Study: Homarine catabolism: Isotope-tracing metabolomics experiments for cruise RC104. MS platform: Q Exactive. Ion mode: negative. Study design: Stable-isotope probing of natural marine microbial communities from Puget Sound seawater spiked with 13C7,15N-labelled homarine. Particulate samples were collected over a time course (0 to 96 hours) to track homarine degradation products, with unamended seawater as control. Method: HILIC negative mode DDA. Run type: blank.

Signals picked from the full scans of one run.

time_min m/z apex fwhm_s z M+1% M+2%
22.84 110.071 1.4e4 24 - - -
22.84 152.916 1.4e4 42 - - -
22.86 118.941 7.6e4 5 - - -
22.86 228.931 5.5e4 10 - - -
22.86 98.948 2.6e4 9 - - -
22.86 141.965 1.9e4 67 - - -
22.86 61.009 1.3e4 11 - - -
22.89 166.956 1.0e5 8 - - -
22.89 188.939 8.6e4 6 - - -
22.89 80.010 6.0e4 8 - - -
22.89 158.933 4.0e4 5 - - -
22.89 106.942 3.5e4 16 - - -
22.89 160.948 1.8e4 13 - - -
22.89 61.003 1.6e4 47 - - -
22.89 132.030 1.4e4 16 - - -
22.93 297.885 2.0e4 22 - - -
22.95 234.932 2.1e4 51 - - -
22.95 61.004 1.6e4 9 - - -
22.95 131.043 1.5e4 21 - - -
22.95 282.903 1.3e4 11 - - -
22.95 103.014 1.2e4 18 - - -
22.97 61.115 8.3e4 12 - - -
22.97 61.036 5.0e4 14 - - -
22.97 124.058 1.5e4 11 - - -
22.97 204.077 1.5e4 19 - - -
23.00 118.008 7.5e4 102 - - -
23.00 200.957 2.3e4 65 - - -
23.00 154.971 2.1e4 39 - - -
23.00 181.958 1.6e4 14 - - -
23.00 123.689 1.4e4 46 - - -
23.00 123.901 1.3e4 20 - - -
23.02 152.982 4.7e4 130 - - -
23.02 119.043 1.6e4 6 - - -
23.02 158.054 1.4e4 7 - - -
23.04 146.096 2.1e4 19 - - -
23.06 168.960 7.8e4 110 - - -
23.06 208.941 2.1e4 23 - - -
23.06 254.926 1.9e4 11 - - -
23.06 132.038 1.8e4 20 - - -
23.06 137.071 1.7e4 41 - - -
